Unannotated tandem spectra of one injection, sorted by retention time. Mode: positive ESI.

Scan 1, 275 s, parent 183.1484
156.1372=100
141.9517=46
137.0610=40
123.0795=31
167.0715=28
161.0675=23
146.9932=22
165.0886=18

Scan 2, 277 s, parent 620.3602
146.0930=100
171.1038=72
87.0396=53
515.9153=49
135.1151=45
289.1850=45
331.7064=45
175.0924=44
570.8710=44
336.9551=43
569.2762=43
270.1257=42
124.0827=41
177.1131=41
188.1235=40
185.1200=40
604.1976=40
562.1414=39
450.9401=38
602.3364=38
392.1608=38
402.2357=38
366.1884=37
309.1910=36
185.0929=35
416.9684=35
567.3664=35
618.3488=35
140.0701=34
115.0736=33
165.0552=33
357.2414=33
398.1237=33
424.9912=33
569.3379=33
225.0751=32

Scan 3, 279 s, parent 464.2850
259.1556=100
227.1270=75
189.1174=66
224.1724=51
172.1013=44
140.0631=41
368.7054=40
125.0923=39
126.0993=39
206.2554=39
245.1388=39
429.2065=39
429.2502=39
119.0873=38
184.1152=38
185.1173=38
225.1497=36
298.1512=36
141.1309=36
165.0859=35
392.1609=33
203.1240=32
270.0898=32
251.1740=31
416.0678=31
430.2523=31
445.2531=31
163.1123=30
225.0453=30
287.1974=30
260.7563=29
419.2122=29
207.0928=29
250.1196=29
297.1429=29
409.8466=28

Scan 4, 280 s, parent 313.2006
278.2444=100
293.2083=81
261.1834=66
294.2133=60
294.2406=57
221.1555=53
225.8900=53
105.0325=52
250.2674=48
91.0576=47
149.0594=47
237.1383=40
261.1480=40
275.1984=38
110.0709=36
276.2007=36
141.0883=33
191.1512=33
272.8542=33
224.0652=31
295.1962=28
299.1474=23
175.1660=18

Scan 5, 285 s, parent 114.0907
114.0905=100
84.8759=19

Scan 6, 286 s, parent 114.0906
114.0927=100
114.0460=21
114.0672=14
113.0609=6

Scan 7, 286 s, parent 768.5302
365.2773=100
366.2853=26
240.2394=22
307.2730=19
155.0940=16
221.1339=15
332.6595=15
177.1106=14
477.1803=14
113.0652=13
494.2929=13
765.4480=12
280.2196=12
262.2091=12
382.1595=12
167.0791=12
175.0872=12
423.2393=12
382.2606=11
439.2312=11
489.3113=11
764.4037=11
455.2353=11
765.5346=11
464.1903=10
321.3007=10
614.0842=10
133.0837=10
195.1158=10
353.2475=10
570.2636=10
199.1237=10
547.3372=10
179.0684=9
255.1436=9
405.1717=9

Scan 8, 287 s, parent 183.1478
141.9597=100
159.9688=95
107.9497=60
113.9611=59
156.1419=58
178.9754=51
112.9278=48
149.9897=46
162.0149=45
183.1512=45
172.0570=44
160.9817=42
166.9533=40
131.0015=37
155.0717=12

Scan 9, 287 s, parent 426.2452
426.2446=100
363.1650=53
424.1928=51
358.2004=48
255.0738=47
370.1653=46
140.0702=43
95.0830=42
409.2776=42
104.1137=41
114.0970=41
264.1412=41
395.2812=38
181.0986=37
227.0689=37
163.1302=36
226.9222=36
322.9920=36
244.2596=35
233.1482=35
226.2130=34
393.2542=34
239.1171=33
296.1877=32
185.1336=31
365.2174=30
254.8960=29
328.9247=29
247.0201=28
261.1193=28
156.0760=27
410.2414=26
141.0908=26
357.1966=26
381.2507=26
177.1212=24

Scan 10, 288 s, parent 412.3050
412.3040=100
233.1876=25
134.1050=23
187.1570=23
144.1018=23
332.3405=19
339.2216=18
354.9833=17
135.1211=16
338.3398=16
296.1124=16
297.2355=16
410.2494=16
308.9955=15
202.1055=15
363.0173=15
335.1260=13
359.2471=13
219.0999=13
101.0653=12
345.2417=10
379.2514=10
410.2091=9
388.2225=7
294.2101=7
353.2251=7
205.1265=7
208.0810=6
253.1344=6
389.1474=6

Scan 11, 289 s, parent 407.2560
407.2567=100
373.2505=27
147.1137=27
84.9363=25
108.1191=24
307.8853=24
405.2678=21
122.0429=21
229.1510=21
367.8930=21
139.0463=20
179.1004=20
405.3012=20
175.1135=20
370.2723=19
265.1404=17
203.1100=17
405.2238=17
283.1690=16
405.0757=15
312.0994=15
219.1823=15
351.2365=15
389.1317=15
155.1435=14
157.1208=14
315.0528=14
366.9214=13
391.2090=13
191.0579=12
361.8176=10
363.2787=8
403.7285=6

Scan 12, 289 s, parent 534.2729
109.0638=100
146.0955=93
143.1027=92
500.7623=86
114.0906=85
497.2763=84
449.1818=82
209.1664=81
249.0739=80
273.1500=78
124.9968=76
253.1312=76
369.2135=74
110.1022=72
144.1128=70
518.8865=70
516.2544=69
417.2529=68
267.1706=66
415.1886=66
337.1926=64
201.0752=62
419.2368=61
221.1468=59
347.2170=59
163.0743=58
224.1308=58
258.8339=58
425.2088=58
443.2567=58
300.1111=57
509.9503=54
515.2747=49
345.1420=47
347.2503=47
221.0907=46

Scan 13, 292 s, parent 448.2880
133.0664=100
174.0759=53
322.2813=52
249.1052=49
165.1243=47
413.2626=47
265.1825=46
323.2814=45
437.8074=45
261.1353=44
349.1235=44
295.1895=43
446.3339=43
346.6726=42
226.0336=41
245.1396=41
281.1321=39
349.1681=39
415.2168=38
189.1147=36
429.1984=36
438.1693=36
296.1877=36
311.2254=36
433.2684=36
228.1215=35
446.2751=35
321.0762=34
335.2206=34
429.3055=34
279.1125=33
353.0345=33
393.1880=33
383.2017=32
210.0845=31
227.1258=31

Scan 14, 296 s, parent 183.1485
156.1391=100
113.9845=56
109.0638=48
173.1357=35
147.0824=30
159.9718=29
117.0268=27
125.0324=24
175.9880=18

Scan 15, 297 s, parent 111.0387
79.0191=100
91.0273=94
87.0044=93

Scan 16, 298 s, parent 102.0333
97.0285=100
89.0336=70
79.0173=50
102.0349=44
100.0327=43
81.0089=40

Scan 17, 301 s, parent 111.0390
87.0022=100
88.0244=91
99.0112=86
111.0429=85
94.0738=82
105.0183=81
97.0290=77
96.0099=68
74.9345=38
79.0155=35

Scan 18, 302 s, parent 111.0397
98.5116=100
90.5273=60
107.5123=56
92.2873=15
99.1519=14

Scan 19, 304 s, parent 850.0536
807.9899=100
808.0991=56
675.9835=46
209.1032=44
263.1374=44
431.9472=42
211.1434=41
345.2122=39
737.7939=39
794.3972=38
163.1124=37
210.1192=37
848.3608=36
758.8715=36
830.5349=36
177.1053=35
564.5436=35
177.0551=34
290.0446=34
813.6636=34
564.3546=33
412.1038=32
439.2146=32
440.2610=32
738.1936=31
440.2318=31
846.3818=31
438.9855=30
481.9997=30
847.3909=30
663.3052=29
840.5737=29
375.1849=29
203.1412=28
328.9716=28
480.2961=28

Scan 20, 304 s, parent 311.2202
189.1093=100
209.1192=59
141.0908=57
237.1168=54
285.1630=50
165.0963=50
276.2141=47
137.0958=44
149.1315=44
293.2119=44
209.0946=43
179.0738=40
289.8415=40
291.1968=40
236.0224=38
156.8842=35
159.1306=34
219.1324=28
255.1246=25
257.1449=24
287.1706=15

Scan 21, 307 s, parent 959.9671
837.1938=100
217.0860=45
395.9059=39
211.1347=38
578.9316=38
455.1803=37
245.1490=35
281.1888=35
958.0541=35
149.0587=35
531.1667=35
630.2639=35
191.0992=34
339.1521=33
892.8001=33
161.1330=32
277.1499=32
564.4254=31
178.0802=30
305.1949=30
517.2080=30
278.1205=29
300.9175=29
425.2089=29
315.1799=29
379.1421=29
912.1731=29
570.3065=28
467.0430=27
475.1460=27
542.0853=27
956.5103=27
454.1968=27
927.4869=27
317.2054=26
495.3410=26

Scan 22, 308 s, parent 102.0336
97.0276=100
84.9583=66
88.0235=58
79.0173=47

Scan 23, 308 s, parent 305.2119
286.2987=100
97.1039=89
170.0343=89
131.0880=86
305.2157=84
123.1302=78
113.0675=75
187.0862=75
128.0108=73
85.1013=67
268.2668=66
111.1141=64
160.1252=62
195.0602=59
287.2089=59
270.1553=58
165.1294=56
264.1573=55
286.2718=55
240.2619=52
269.1792=52
161.1330=51
260.2046=49

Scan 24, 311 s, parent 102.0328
99.5288=100
79.0155=42
90.5240=35

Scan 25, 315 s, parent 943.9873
943.9844=100
222.0995=44
894.2013=39
937.6907=31
477.2145=29
925.6159=28
245.1393=27
402.0960=26
515.7480=25
700.8424=24
941.2613=24
829.3540=23
507.0180=23
542.9921=23
581.3009=23
657.1542=23
298.1235=21
233.1145=21
365.0992=21
463.1111=21
477.1190=21
556.2885=21
585.2954=19
941.4077=19
553.3525=19
140.0677=18
441.3747=18
490.9875=18
571.2318=18
689.8655=18
829.4227=18
607.3336=18
811.4412=18
912.6763=17
516.2177=17
591.2694=17

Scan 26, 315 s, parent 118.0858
118.0862=100
118.0374=51
118.0223=10

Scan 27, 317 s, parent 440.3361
440.3331=100
338.3104=25
383.2378=21
217.1826=20
123.0838=18
170.1224=18
406.1725=17
413.2342=16
99.0826=16
245.9307=16
361.1938=15
233.1025=15
243.2074=15
438.2329=15
317.1911=15
113.1285=14
153.1271=14
108.0881=14
177.1634=14
375.2001=14
123.0375=13
244.2129=13
271.0676=13
418.8826=13
102.9708=12
191.1046=12
261.2155=12
388.2928=12
401.1840=12
211.0450=12
342.9774=12
120.9909=11
143.0836=11
399.2273=11
420.1489=11
438.3292=11

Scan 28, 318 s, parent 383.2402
383.2420=100
381.2554=25
320.1649=18
205.1292=17
323.9143=16
368.3239=15
247.1606=14
99.0826=13
367.1688=12
227.1677=12
167.1048=11
347.2353=11
265.9988=10
150.0578=9
317.8606=9
367.2640=8
355.2079=8
381.1923=7
205.9244=6
361.2051=4
361.2354=4
243.2043=1
346.2544=1

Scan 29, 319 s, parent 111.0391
99.0114=100
88.0235=55
102.0329=41
108.0199=41
74.9741=40
109.0389=40
87.0063=37
111.0407=31
97.0275=28
100.0108=28
96.0041=23
100.8855=21

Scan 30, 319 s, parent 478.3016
245.1403=100
444.2631=99
443.2628=71
217.1458=58
125.1004=56
273.1714=48
228.1636=39
259.1570=38
246.1445=32
143.1050=32
320.3607=31
416.2247=30
173.0781=28
275.2073=28
338.2995=28
263.1695=27
419.1350=26
475.3018=26
107.0819=26
199.1334=25
446.6574=25
177.1274=25
355.1818=25
183.9723=24
201.1400=23
251.0890=23
415.2371=23
227.1262=23
309.1807=23
274.9732=22
189.1120=21
461.3251=21
262.9954=20
399.1639=20
409.0503=19
443.3152=18

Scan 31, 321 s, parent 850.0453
437.1901=100
808.0076=87
393.3098=79
809.0010=69
295.1894=59
513.8135=58
248.9138=52
349.3426=52
393.3370=52
181.0878=50
483.2222=50
151.0726=49
399.9864=49
540.0180=49
268.2601=48
455.2055=48
669.3239=47
632.6964=45
207.0270=44
577.3062=44
765.4183=43
803.3304=43
850.0389=43
733.3293=42
372.3292=41
245.9399=40
293.1743=40
184.1125=39
409.2433=39
473.2626=39
216.9454=38
432.2307=38
489.2584=38
527.3751=38
552.3013=38
394.8464=36

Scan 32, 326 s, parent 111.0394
92.9876=100
104.9837=95
111.0429=70
99.0153=45

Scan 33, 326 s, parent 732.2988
177.0565=100
145.0282=61
646.5625=57
295.2237=54
299.1923=52
259.1698=50
389.2768=50
117.0332=48
89.0598=46
143.1145=46
231.1732=46
343.1321=46
205.0553=44
359.2169=43
729.9420=43
229.1375=41
713.3288=41
125.0323=40
164.0811=39
178.0563=39
156.0735=39
486.2905=39
562.4105=37
242.1452=37
521.2030=37
338.2081=36
344.1824=36
403.2972=36
405.1757=36
507.2782=36
266.9010=35
385.1928=35
391.1971=34
419.2571=32
611.2352=32
437.2128=32

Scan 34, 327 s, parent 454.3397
323.1667=100
177.1238=83
454.3397=76
369.2555=74
114.0943=71
275.1512=68
215.1222=67
226.1143=65
262.1353=62
177.0947=60
140.0666=55
297.1464=55
376.9388=55
156.0735=53
329.1987=51
339.2582=51
408.9579=51
421.2867=51
211.1086=49
452.3049=49
262.0034=48
363.1915=48
93.0739=47
377.2465=47
157.1930=46
188.0773=45
217.0421=45
183.1078=44
431.1362=41
291.2544=39
439.2520=39
338.2118=38
229.2308=33
381.3244=33
273.1007=30
287.1099=27

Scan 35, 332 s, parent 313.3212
268.2615=100
119.0939=84
150.0676=71
105.0367=70
263.0792=64
149.0621=60
173.1278=60
186.1195=57
125.0990=55
269.2966=55
178.1651=54
157.0884=51
269.2605=51
194.1672=48
123.1213=47
125.0279=47
169.0920=45
121.1003=44
211.2126=43
195.1380=42
311.1168=41
245.0711=36
256.1034=35
279.2321=33
294.2067=14
251.1614=10
192.1503=6

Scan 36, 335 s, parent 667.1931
353.0800=100
354.0805=22
182.1191=17
353.1314=15
509.2542=15
190.1192=14
295.6847=14
417.0739=14
342.1052=14
407.4715=13
101.0612=13
240.9926=12
322.1812=12
188.0826=12
259.1344=12
179.0736=12
337.0937=12
355.0745=12
619.2127=12
151.0603=11
283.0280=11
365.2209=11
585.2475=11
339.2103=10
475.3448=10
355.2452=10
654.2275=10
195.0129=10
197.0056=10
260.0857=10
335.1475=10
183.1346=9
631.3954=9
105.0345=9
402.0722=9
665.1848=9

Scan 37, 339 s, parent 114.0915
114.0911=100
94.0469=35

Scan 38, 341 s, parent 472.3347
457.3203=100
157.0062=69
155.0717=67
203.1808=51
409.1670=50
153.0509=49
244.1167=48
355.1855=44
423.1617=43
439.2937=43
109.0389=42
350.3066=42
429.1243=42
338.0985=41
207.1358=39
248.8794=39
379.1382=38
265.1534=37
436.3155=37
455.2990=36
204.1681=34
297.2184=34
306.2794=34
127.0342=33
185.1012=33
357.1665=33
321.1618=32
340.1962=32
171.0962=31
229.1827=31
343.1874=31
410.8495=31
229.0021=30
374.2420=30
437.2835=30
351.1918=29

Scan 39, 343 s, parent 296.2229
158.9626=100
123.0772=96
296.2258=94
160.0497=82
115.0758=79
149.0579=75
223.1246=75
143.0884=74
167.0693=74
107.0531=71
189.1256=63
240.1787=63
90.9761=59
155.1757=59
217.9303=56
263.1985=54
77.8974=47
167.1511=31
153.1296=26

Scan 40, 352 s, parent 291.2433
291.2418=100
231.2065=51
163.1428=37
109.0970=34
98.0956=33
142.1009=33
255.2293=33
135.1144=32
149.1315=32
151.1019=32
209.0973=30
87.0545=30
141.1013=29
275.2205=29
148.8597=29
255.2515=29
179.0737=28
160.0648=26
147.1185=24
232.8689=24
257.2149=23
194.9825=23
245.1645=18
123.1147=16

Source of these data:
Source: Homo sapiens
Acquired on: maXis
Sample: clinical group: healthy; method: C18 positive ESI, maXis Q-TOF; material: skin swab, Face; treatment: common beauty products applied; time: week 5.5
Project: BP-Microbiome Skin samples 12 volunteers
